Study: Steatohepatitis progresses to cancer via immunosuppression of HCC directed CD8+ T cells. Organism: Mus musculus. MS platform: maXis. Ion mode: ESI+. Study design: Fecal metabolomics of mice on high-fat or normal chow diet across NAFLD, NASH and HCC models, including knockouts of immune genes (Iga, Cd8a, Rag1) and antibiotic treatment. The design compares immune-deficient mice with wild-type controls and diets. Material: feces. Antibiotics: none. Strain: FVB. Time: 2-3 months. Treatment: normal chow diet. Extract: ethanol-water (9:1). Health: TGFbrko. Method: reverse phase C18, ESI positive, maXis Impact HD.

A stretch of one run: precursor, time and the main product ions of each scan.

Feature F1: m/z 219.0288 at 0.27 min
mz,intensity
101.0046,8
129.0035,54
130.0018,8
131.0035,6
132.0653,4
143.0190,28
145.0201,5
147.0141,100
148.0124,15
149.0114,5
155.0204,13
159.0145,28
161.0289,22
163.0263,4
165.0253,17
173.0278,11
177.0250,63
178.0264,7
179.0220,5
191.0384,7
195.0350,9
196.0291,6
201.9738,5
207.0456,4

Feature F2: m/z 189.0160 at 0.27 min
mz,intensity
100.0749,8
106.9467,3
112.1156,5
114.0661,4
119.0219,5
122.9260,3
125.0279,3
125.9859,7
129.0107,3
129.0537,4
130.0893,3
131.0032,3
138.0412,3
140.0678,4
141.0654,3
142.0339,5
144.0347,3
144.1208,3
147.0794,4
150.0618,3
152.0251,3
152.0613,2
160.0443,4
161.0298,4
162.0109,4
165.0240,3
167.0402,3
167.0707,3
169.1841,3
170.0302,4
171.1492,9
172.0979,6
180.1108,3
186.0567,3
189.0154,100

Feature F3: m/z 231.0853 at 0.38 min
mz,intensity
84.0653,6
86.0955,12
88.0727,7
89.0618,8
100.0748,11
102.0601,9
112.0727,8
113.0218,6
114.0610,8
117.0568,10
126.0562,6
128.0659,7
128.1059,6
132.0830,7
132.1031,9
143.1181,6
144.9654,7
158.0134,8
158.9926,6
160.0903,7
164.0173,6
168.0666,6
169.0186,6
178.0476,6
186.0598,6
186.1170,7
189.1290,9
196.0582,14
196.0986,7
199.0607,7
203.0447,11
207.0174,8
208.9738,9
213.0936,7
229.0185,7
231.0819,100

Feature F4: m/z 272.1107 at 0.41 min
mz,intensity
84.0846,13
86.0951,13
114.0659,12
123.0452,9
131.0185,8
136.0669,23
137.0462,19
140.0849,10
142.0489,11
148.0765,11
151.0758,10
153.0385,16
157.0741,9
159.0773,10
164.9808,8
167.1018,8
180.9586,8
181.0545,9
192.0474,8
198.0384,10
198.9762,9
203.0860,13
218.9948,17
225.1402,8
227.9614,9
233.0458,9
235.1057,9
242.1337,12
242.9402,9
250.0437,9
252.1050,9
253.1636,17
253.2234,11
256.0643,8
263.1135,9
272.1126,100

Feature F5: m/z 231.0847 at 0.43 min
mz,intensity
86.0931,4
95.9024,2
96.0375,5
116.0674,5
121.9933,3
123.0923,5
128.1060,4
128.9454,4
132.0993,6
140.0702,4
141.0309,4
143.9532,4
153.1006,5
158.0004,3
159.9421,5
159.9826,4
160.0629,3
162.9702,3
173.0556,7
176.0788,6
179.0232,5
184.0609,7
190.0005,6
190.0528,3
190.9591,4
196.0618,6
202.0295,5
203.0627,4
204.9981,4
205.9209,5
207.0386,4
212.0553,6
212.0886,7
214.1081,3
215.1375,4
231.0862,100

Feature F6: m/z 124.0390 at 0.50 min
mz,intensity
78.0330,6
84.9608,16
96.0521,5
105.0552,7
113.0199,6
124.0412,100

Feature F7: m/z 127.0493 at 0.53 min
mz,intensity
84.0450,4
84.9600,55
97.0056,6
97.9878,6
102.9712,7
105.0672,8
112.9665,4
113.0147,7
120.9666,10
127.0503,100

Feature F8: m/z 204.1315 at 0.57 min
mz,intensity
96.0405,5
98.9660,4
98.9834,5
104.0508,2
138.0529,5
140.1061,3
142.1166,3
144.0633,4
144.1004,3
155.0397,4
156.0757,5
158.0065,2
158.0835,6
158.1184,17
162.0936,3
172.0347,5
174.9957,5
175.0279,3
178.9648,3
183.0482,5
186.0095,4
186.0761,7
193.0052,4
204.1311,100

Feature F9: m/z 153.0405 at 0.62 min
mz,intensity
93.0674,7
110.0407,15
125.0699,5
130.0161,5
130.9602,8
131.0033,5
134.9407,8
136.0137,17
141.0417,9
147.0319,5
148.0289,7
148.9752,8
153.0419,100

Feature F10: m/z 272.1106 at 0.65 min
mz,intensity
83.0860,8
114.0631,10
115.0875,12
116.0412,7
126.9341,8
132.0093,9
142.0458,6
162.0081,10
181.0347,7
189.1256,9
195.0775,6
212.1332,10
220.0936,9
232.0396,5
236.0907,6
249.9990,6
254.1112,4
255.0888,12
255.1228,11
255.2324,5
270.0862,6
272.1125,100

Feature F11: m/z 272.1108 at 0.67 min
mz,intensity
112.1101,10
114.0670,9
116.0682,11
117.0871,10
119.0881,5
120.0772,13
125.0619,10
126.0663,12
128.0681,5
130.0540,8
135.0432,12
136.0631,7
138.0564,11
149.0056,11
150.9665,11
153.0717,9
156.0789,10
164.9236,11
167.9701,12
168.9886,7
170.0152,13
179.0897,9
181.0581,8
183.1514,18
184.1026,6
191.1222,10
195.1011,11
208.1010,9
225.0775,9
226.1229,8
228.1013,8
231.0776,9
247.1024,16
253.1461,7
255.0089,12
272.1116,100

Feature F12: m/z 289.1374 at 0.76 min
mz,intensity
84.0790,9
116.0699,7
120.0631,8
120.0792,7
143.0052,8
144.0748,9
153.0426,8
159.0303,7
164.0950,10
172.9863,9
175.0970,7
175.1176,11
176.0897,11
184.0834,8
184.9733,7
193.0978,7
198.0582,9
198.1000,10
199.0534,13
199.1053,8
200.0685,7
206.1014,7
207.0487,6
224.1014,9
228.0606,7
229.1464,13
236.1200,10
242.1061,7
246.0162,7
248.0751,9
250.2374,8
251.1033,7
271.1331,10
272.0477,7
287.1630,9
289.1396,100

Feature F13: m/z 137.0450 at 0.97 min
mz,intensity
133.9792,28
137.0432,100

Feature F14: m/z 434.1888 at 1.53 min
mz,intensity
101.1059,3
112.0853,2
127.0897,4
127.1295,3
145.0431,3
169.0976,16
200.0949,3
201.0699,10
205.0952,3
207.0613,3
215.0856,3
224.1066,3
239.0401,3
242.1060,3
247.1294,3
249.0388,3
255.1027,3
257.1942,4
266.0995,4
267.0734,3
272.0615,4
272.1123,9
272.1396,4
288.1211,3
289.1702,5
306.1298,5
323.1446,3
328.1899,4
389.1704,3
392.1845,6
402.4093,4
406.2053,5
407.2415,3
416.1817,7
425.1729,3
434.1881,100

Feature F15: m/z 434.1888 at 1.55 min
mz,intensity
112.1117,3
127.0480,2
127.0899,5
131.0630,2
148.1105,2
159.0605,2
166.0477,2
168.1141,2
169.0982,10
183.1171,2
185.0837,2
201.0634,2
205.0905,1
206.0966,2
231.1332,2
257.0764,2
260.1432,2
263.0708,2
265.0895,1
268.1102,2
272.1175,2
284.0782,2
289.1731,3
305.1518,2
306.1324,4
323.1549,6
326.2181,1
376.1268,2
385.1447,2
392.1836,5
393.1381,2
414.1741,2
416.1406,2
425.1091,2
432.2020,3
434.1873,100

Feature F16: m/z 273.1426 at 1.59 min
mz,intensity
84.0778,25
86.0964,22
114.0640,20
117.9615,16
127.0458,13
128.1078,18
129.1010,14
130.0971,15
133.0301,13
133.0725,20
136.0912,20
140.0730,16
141.0988,17
147.0627,20
149.0834,20
157.1355,33
167.0765,18
175.1223,13
184.0820,15
185.1660,15
205.0239,15
209.9530,15
213.1221,16
218.1519,16
221.0435,13
223.1203,18
228.1207,18
229.0826,16
229.1171,15
235.8233,23
237.1220,28
254.0760,17
255.1388,13
256.0750,18
271.1279,30
273.1440,100

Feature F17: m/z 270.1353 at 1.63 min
mz,intensity
85.0625,13
96.0790,9
112.0912,12
114.9733,7
118.0500,7
124.0477,9
134.0531,7
140.0731,19
141.0697,11
144.0271,7
147.1062,8
148.1096,12
153.0413,28
156.0777,8
161.0732,10
162.1002,7
164.0661,10
178.0539,9
179.1136,9
189.1255,7
192.0997,13
193.0559,10
200.1368,7
206.0884,12
207.1115,9
212.0594,8
216.1175,7
224.1299,22
233.0737,9
238.1169,7
239.1276,8
249.1175,19
257.1655,8
261.1231,8
267.1295,8
270.1364,100

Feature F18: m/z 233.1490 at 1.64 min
mz,intensity
84.0786,32
85.0847,46
86.0963,100
91.0530,33
101.0224,34
113.0686,33
114.0902,32
126.0715,63
130.1121,46
132.1015,87
133.0663,34
135.0977,38
137.0891,34
141.0693,38
150.0627,54
156.0805,42
160.0810,39
161.0678,33
162.0883,38
163.0722,37
175.1172,39
179.1170,36
182.0281,41
185.1317,50
186.0839,57
188.1082,42
197.7787,39
200.1260,42
203.0353,39
209.1087,43
209.1334,38
211.1142,57
214.0679,87
215.1122,49
218.0722,36
226.1323,55

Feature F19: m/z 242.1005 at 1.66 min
mz,intensity
99.0460,8
111.0506,8
111.0893,7
112.0712,6
116.9904,6
123.0432,10
127.0494,9
129.0999,7
133.0703,6
153.0664,6
162.0394,6
163.0533,7
165.0878,9
168.0994,7
170.1264,6
175.1210,6
178.0529,6
184.1115,7
188.0309,6
188.0673,8
195.9733,6
196.1204,16
198.0891,6
206.0171,7
206.0449,6
206.1361,7
207.1035,8
208.1107,8
213.0283,6
213.1192,10
215.0854,10
218.9878,10
224.0765,10
228.0660,6
233.1271,11
242.0993,100

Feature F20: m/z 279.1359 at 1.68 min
mz,intensity
84.0820,29
90.9876,27
98.0986,24
110.0755,26
114.0901,43
116.0704,100
117.0634,26
120.0782,54
122.0756,26
129.1000,28
136.0765,77
142.1277,37
146.0625,23
157.0686,26
163.1172,37
166.0853,26
175.0880,45
207.1138,30
214.1400,31
217.0945,26
218.0925,23
221.0825,29
231.1003,26
231.1257,30
232.1161,26
246.0832,24
258.1216,27
260.1153,37
260.1512,93
262.0461,27
262.1131,31
263.1331,36
264.1250,41
268.0715,24
269.1239,24
277.1462,28

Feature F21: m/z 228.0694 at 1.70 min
mz,intensity
87.0275,15
112.0437,9
113.0335,9
113.0655,8
116.0729,16
118.0660,8
119.0482,14
128.9502,8
130.0659,8
133.0314,100
137.0904,18
138.0559,10
139.0903,16
141.0941,9
154.0832,11
155.1172,10
155.9721,9
161.9847,9
163.0824,10
164.0725,8
165.0996,11
173.0522,8
182.1040,10
183.0712,14
183.1185,7
184.1038,16
185.0366,8
186.0131,10
186.1388,8
204.1183,14
204.9664,10
210.0941,13
212.0925,30
212.1336,15
228.0710,91

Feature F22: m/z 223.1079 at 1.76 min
mz,intensity
86.0969,11
107.0485,11
120.0815,63
120.9893,11
122.0684,10
123.0523,11
132.1011,12
134.0589,56
135.0643,10
136.0810,25
147.0447,11
147.1154,15
151.1263,12
157.9690,11
165.0550,18
165.0812,13
166.0860,100
168.1118,12
170.0619,12
176.0766,13
177.0568,11
177.1037,35
179.0588,11
182.0816,16
186.0605,16
188.0477,12
188.0660,10
188.1000,11
195.0287,11
197.0434,13
204.0786,15
205.0702,12
208.1800,10
213.0703,14
217.1355,10
223.1105,66

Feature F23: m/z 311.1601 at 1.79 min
mz,intensity
86.0970,24
100.0555,8
120.9509,8
125.0436,9
133.9293,11
136.0770,17
140.0716,19
157.0721,9
166.0855,23
179.0880,9
180.0727,12
181.0712,9
192.0650,9
196.1101,9
212.0645,11
213.1230,13
219.1423,10
229.1121,11
237.1252,8
243.0882,8
246.0801,11
251.1404,11
259.1205,9
265.2452,8
269.1550,10
274.0854,14
291.8151,9
292.1174,12
292.9218,9
294.1266,21
295.0861,14
296.0789,10
309.1021,15
309.1543,22
309.1901,18
311.1576,100

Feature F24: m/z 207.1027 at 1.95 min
mz,intensity
116.0477,6
119.0834,8
132.0442,4
147.0811,14
162.0554,100
207.1011,14

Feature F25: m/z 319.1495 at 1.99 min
mz,intensity
90.0615,7
104.0528,7
113.8773,9
154.0062,12
156.0636,10
161.0762,9
177.1372,9
190.0867,8
203.0863,14
208.0569,8
211.0851,11
225.0059,7
227.0692,8
231.0756,24
235.1317,9
242.0847,14
245.2973,8
255.0943,10
257.1893,11
259.1172,16
260.1125,12
271.1276,10
277.1305,100
277.1706,8
278.1356,16
284.1181,10
284.2298,7
299.1393,7
299.1723,17
300.1046,11
301.1302,15
302.1225,22
317.1104,15
317.1572,18
317.2181,9
319.1487,70

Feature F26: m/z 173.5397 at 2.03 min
mz,intensity
99.0810,23
100.0735,12
113.9677,21
115.0720,10
116.0462,13
116.9697,13
117.0559,14
119.0842,11
122.0188,11
122.0694,10
127.9809,6
130.0847,11
131.9658,10
133.0062,13
133.9611,18
137.0889,9
147.0115,48
148.0389,79
149.0208,14
150.1163,17
154.0568,10
156.1057,38
161.0122,100
161.0466,31
161.1602,5
162.0333,26
164.0284,15
165.0532,11
170.0171,12
171.0373,17

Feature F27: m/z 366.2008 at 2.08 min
mz,intensity
116.0729,44
120.0735,37
123.0436,28
127.0863,34
136.0750,43
136.8426,35
150.1297,29
165.0750,28
175.1174,47
182.0807,100
184.0701,33
185.1313,50
187.1493,41
192.1047,37
196.1149,36
211.1239,33
215.1383,59
220.0977,33
227.1106,31
238.1124,29
244.1622,51
273.1460,30
277.1565,50
281.1494,80
304.1645,33
307.1968,28
320.1497,33
327.1355,54
329.1615,37
347.1256,33
347.1587,68
349.1484,38
350.1330,48
364.1468,51
364.1828,38
364.2337,51

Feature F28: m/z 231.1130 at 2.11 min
mz,intensity
84.0763,11
86.0612,12
86.0994,18
89.0411,9
101.0428,9
107.0520,12
114.0677,8
115.0549,9
120.0455,11
130.0623,8
130.0846,9
132.0480,12
132.1048,16
137.0633,8
139.1093,10
147.0961,10
152.0890,11
154.0667,8
157.0896,22
158.0969,90
161.0641,10
162.9965,14
166.0202,15
168.0843,30
169.0863,12
172.0750,12
172.1328,9
185.0716,18
188.0702,18
195.0948,9
203.0893,9
204.0998,11
208.1229,9
214.0914,33
223.0852,11
231.1143,100

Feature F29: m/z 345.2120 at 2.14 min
mz,intensity
86.0982,93
127.0878,69
132.1008,36
155.1096,34
169.0723,47
169.0923,39
186.1205,54
193.0761,72
194.0811,44
195.0998,57
196.0732,38
206.0860,33
207.0961,61
211.0858,55
214.1228,73
215.1174,34
219.0948,44
222.0771,58
229.1194,91
237.1048,39
239.0797,54
242.0806,41
263.0797,34
265.0989,44
275.0876,42
283.1085,47
293.0921,83
301.1172,51
309.1513,42
311.1026,91
311.1638,36
329.1096,100
330.1193,56
343.1591,63
343.1874,34
345.2153,77

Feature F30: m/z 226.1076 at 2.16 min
mz,intensity
82.0599,7
93.0633,7
107.0836,10
110.0571,9
112.0402,21
114.0630,10
124.0898,11
136.0778,9
137.1087,10
141.9598,8
143.0392,11
143.9899,11
146.0780,13
149.0604,12
151.0751,7
163.1117,14
167.1062,20
179.0619,10
179.1201,23
180.0640,14
180.1105,14
181.1284,18
183.0774,8
184.9801,9
185.9808,10
195.0492,9
196.0276,8
202.1095,10
204.1078,17
206.0205,9
208.0103,9
208.0542,17
209.1168,12
223.0876,13
226.1100,100

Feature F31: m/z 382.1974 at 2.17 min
mz,intensity
86.0956,19
112.0868,22
120.0789,15
122.0745,16
128.0709,38
129.1009,15
132.1028,28
164.0739,26
173.1303,38
174.1353,22
179.0682,19
182.0825,38
194.0842,15
201.1231,29
206.0927,17
219.1217,15
221.0884,20
234.0860,15
254.1667,23
257.0886,17
279.0490,16
287.1926,21
303.1418,15
305.2064,22
351.0817,20
360.8346,17
363.1597,17
363.1978,18
364.1405,17
365.1997,17
374.1523,18
374.2049,16
380.1320,25
380.1724,20
380.6667,22
382.1923,100

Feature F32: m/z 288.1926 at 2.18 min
mz,intensity
85.0667,12
86.0934,9
112.0763,17
129.1030,97
130.0682,6
130.1198,20
132.1037,13
135.0782,7
148.0800,6
151.1161,10
154.0245,7
157.0961,100
158.0835,7
173.1005,6
189.1243,11
195.0624,6
199.1127,7
207.1301,6
212.1081,7
213.1118,6
217.0793,6
223.1203,9
235.1289,8
237.1404,9
242.1107,10
243.1103,13
243.1696,10
249.1326,6
257.0809,6
264.1531,6
271.1164,6
274.0938,7
286.1279,8

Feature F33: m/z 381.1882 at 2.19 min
mz,intensity
84.0772,13
86.0943,24
87.0533,17
119.0601,14
120.0784,20
126.0598,15
136.0771,19
152.0490,17
162.0897,13
171.1151,20
174.0964,16
182.0805,19
182.0987,17
183.1481,13
193.1048,17
201.1192,20
201.1599,13
225.1185,14
229.1565,17
231.1242,15
243.1074,14
263.1207,20
273.0815,13
278.9841,13
279.0911,15
285.0933,16
295.1142,23
321.0944,15
339.1736,14
363.1806,20
364.1440,15
369.8425,15
378.7362,20
379.1584,31
379.2087,17
381.1825,100

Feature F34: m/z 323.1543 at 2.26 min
mz,intensity
86.0949,32
112.0870,31
118.0666,23
120.0709,31
124.0449,24
132.0785,38
151.1239,24
152.0575,25
155.1158,23
161.1079,82
167.0908,27
173.0886,24
177.1248,25
181.1012,63
185.0930,44
189.1452,28
203.1008,25
205.0823,40
208.0434,30
208.7757,28
214.0277,24
220.0370,30
232.1451,24
235.1324,24
253.1284,31
255.1477,25
257.0322,25
258.1261,33
265.2561,31
281.0439,26
303.0515,25
306.1827,40
313.1290,37
314.1595,24
321.1419,100
321.2169,25

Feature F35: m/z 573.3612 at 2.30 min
mz,intensity
193.1257,5
233.1556,7
251.1627,13
269.1746,100
270.1808,20

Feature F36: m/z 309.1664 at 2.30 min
mz,intensity
83.0590,9
87.0941,10
129.1062,9
130.0630,8
133.0508,7
135.0597,10
145.0925,16
146.0742,8
151.0513,9
152.1047,7
163.0657,7
164.0401,8
179.1539,8
181.0077,7
192.0963,8
206.1405,7
207.0416,7
214.0914,7
226.0981,7
235.1729,7
241.1531,7
247.2302,7
248.1093,15
253.1366,7
264.0520,7
267.1405,7
271.1361,9
272.0586,10
276.0991,16
291.0872,7
293.1468,11
300.0657,7
307.1243,12
309.1659,100

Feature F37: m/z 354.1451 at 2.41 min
mz,intensity
81.0686,17
83.0481,16
117.0010,21
129.0941,22
130.0619,45
136.0795,20
150.0557,22
152.0737,33
159.0945,29
159.1131,50
161.1356,27
165.1355,23
166.0862,20
177.0604,19
187.1072,57
189.1613,17
191.1096,17
205.1402,20
216.0635,18
222.1626,18
225.0864,25
237.7782,17
245.1296,19
245.2266,27
252.1897,17
263.2337,22
264.2359,20
267.1093,21
269.2081,21
275.1157,57
281.1198,17
282.1263,18
310.1520,35
352.0925,21
352.1876,42
354.1417,100

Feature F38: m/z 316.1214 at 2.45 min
mz,intensity
114.0636,12
120.0839,10
121.0667,16
123.0395,8
150.0538,10
151.0054,10
156.0789,12
158.1213,18
160.0568,9
173.0928,8
176.1015,10
190.0846,9
192.1446,14
199.1744,8
201.1028,9
210.0977,11
216.1354,13
234.1484,100
245.1626,9
251.1933,9
255.0540,9
255.0908,8
263.1740,9
265.1517,8
272.1284,9
275.0963,8
276.1241,10
277.1110,8
288.1107,10
297.1118,12
300.2532,10
310.0496,9
314.1280,9
314.1445,12
314.1840,38
316.1188,26

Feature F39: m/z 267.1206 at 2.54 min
mz,intensity
95.0847,5
120.0804,6
121.1004,5
123.0804,6
128.0659,6
135.0305,6
136.0741,6
141.9869,8
145.0881,5
151.0753,7
156.0744,7
159.0727,6
163.0527,6
174.1284,6
176.9911,5
183.0064,6
208.0835,6
211.1075,7
211.1473,5
212.0595,11
217.0108,5
220.1303,5
220.9975,6
230.0671,6
233.1575,7
235.0686,8
242.9994,9
245.1015,11
248.1264,6
249.0889,5
249.1143,11
250.0421,7
253.0380,7
265.1010,6
265.1805,6
267.1186,100

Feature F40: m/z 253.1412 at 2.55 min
mz,intensity
95.0854,4
99.0805,4
105.0030,6
107.0485,4
119.0872,5
120.0810,6
121.0623,4
122.1227,3
128.0217,4
131.0748,5
132.1054,4
137.0298,5
150.0578,4
156.0753,10
158.0760,7
161.0134,5
161.0568,4
163.0793,5
175.1130,4
177.0768,7
178.1124,6
188.0246,4
189.0905,5
189.1394,6
201.0981,6
206.0538,4
211.0315,5
212.0963,5
212.1463,5
218.1268,5
231.0560,5
231.1705,6
237.0790,4
237.1386,4
253.1392,100
